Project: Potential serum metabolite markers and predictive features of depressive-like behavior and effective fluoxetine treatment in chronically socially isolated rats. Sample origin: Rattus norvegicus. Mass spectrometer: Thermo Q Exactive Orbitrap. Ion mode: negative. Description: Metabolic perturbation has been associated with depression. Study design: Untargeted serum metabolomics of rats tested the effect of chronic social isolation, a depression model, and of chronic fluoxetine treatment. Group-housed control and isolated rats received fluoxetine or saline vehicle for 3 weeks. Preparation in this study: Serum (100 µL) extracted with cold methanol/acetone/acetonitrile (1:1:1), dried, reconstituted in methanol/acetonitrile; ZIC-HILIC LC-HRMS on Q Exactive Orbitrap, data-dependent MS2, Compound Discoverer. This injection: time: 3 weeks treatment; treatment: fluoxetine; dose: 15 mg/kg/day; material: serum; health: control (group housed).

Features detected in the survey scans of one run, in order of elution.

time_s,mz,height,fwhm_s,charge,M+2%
332,187.110,3.8e4,17,-,-
332,373.002,3.8e4,13,-,-
332,280.950,3.8e4,20,-,-
332,307.969,3.1e4,20,-,-
332,153.032,2.9e4,17,-,-
332,554.316,2.9e4,26,-,-
332,571.142,2.8e4,10,-,-
332,69.761,2.7e4,17,-,-
332,407.131,2.7e4,17,-,-
332,293.110,2.6e4,20,-,-
332,197.007,2.6e4,43,-,-
332,72.268,2.5e4,13,-,-
332,339.200,2.3e4,59,-,-
332,151.027,2.2e4,13,-,-
332,401.084,2.2e4,13,-,-
332,263.077,2.0e4,66,-,-
332,343.140,1.9e4,27,-,-
332,99.046,1.5e4,151,-,-
332,291.098,1.4e4,17,-,-
332,189.859,1.4e4,30,-,-
332,187.098,1.1e4,17,-,-
336,86.000,3.6e5,43,-,-
336,66.010,2.1e5,33,-,-
336,475.066,1.3e5,13,1,-
336,178.881,1.1e5,13,-,-
336,244.029,7.3e4,20,-,-
336,150.024,7.2e4,23,-,-
336,513.136,7.2e4,13,-,-
336,146.029,6.6e4,23,-,-
336,150.999,6.1e4,26,-,-
336,159.033,5.6e4,13,-,-
336,505.077,5.6e4,13,-,-
336,583.255,5.5e4,13,-,-
336,145.052,5.4e4,102,-,-
336,485.978,4.2e4,17,-,-
336,89.015,4.1e4,66,-,-
336,151.041,4.0e4,27,-,-
336,134.001,3.6e4,46,-,-
336,471.119,3.4e4,17,-,-
336,163.909,3.1e4,99,-,-
336,525.270,2.8e4,13,-,-
336,402.115,2.7e4,13,-,-
336,165.907,2.1e4,17,-,-
336,316.049,2.0e4,20,-,-
336,124.973,1.7e4,83,-,-
336,322.097,1.5e4,36,-,-
339,115.005,4.5e5,46,-,-
339,261.007,3.0e5,20,1,-
339,246.992,1.5e5,20,-,-
339,536.210,1.2e5,13,-,-
339,71.014,1.1e5,30,-,-
339,152.999,8.1e4,16,-,-
339,135.972,7.7e4,103,-,-
339,89.048,7.4e4,40,-,-
339,79.957,5.2e4,20,-,-
339,177.035,3.5e4,17,-,-
339,60.000,2.7e4,16,-,-
339,111.010,2.6e4,30,-,-
339,297.956,2.5e4,17,-,-
339,324.975,2.4e4,13,-,-
339,758.355,2.3e4,23,-,-
339,106.982,2.0e4,20,-,-
339,411.155,1.8e4,13,-,-
342,173.010,4.2e5,20,1,4
342,269.067,2.4e5,20,1,-
342,481.002,1.7e5,13,-,-
342,472.001,8.5e4,13,-,-
342,188.987,6.6e4,20,-,-
342,361.075,5.7e4,16,-,-
342,239.985,5.4e4,16,-,-
342,421.038,5.2e4,13,-,-
342,85.030,4.5e4,26,-,-
342,516.140,4.4e4,13,-,-
342,502.984,4.1e4,16,-,-
342,570.194,3.3e4,16,-,-
342,332.062,2.5e4,20,-,-
342,206.050,2.2e4,40,-,-
342,252.091,2.0e4,36,-,-
342,319.954,1.7e4,13,-,-
342,279.958,1.4e4,13,-,-
346,236.971,1.6e5,17,-,-
346,533.144,1.5e5,13,-,-
346,158.047,1.3e5,26,-,-
346,567.129,9.3e4,23,-,-
346,755.290,5.2e4,16,-,-
346,470.349,3.9e4,13,-,-
346,356.066,3.3e4,13,-,-
346,550.124,2.9e4,13,-,-
346,164.073,2.7e4,20,-,-
346,181.034,2.4e4,13,-,-
346,265.011,2.2e4,20,-,-
349,308.117,4.8e5,23,1,5
349,173.058,4.3e5,20,1,17
349,126.937,2.8e5,53,-,-
349,473.181,2.6e5,17,-,-
349,507.165,2.3e5,13,-,-
349,231.099,1.9e5,20,1,-
349,619.272,1.6e5,17,1,-
349,235.069,9.9e4,13,-,-
349,217.053,8.2e4,56,-,-
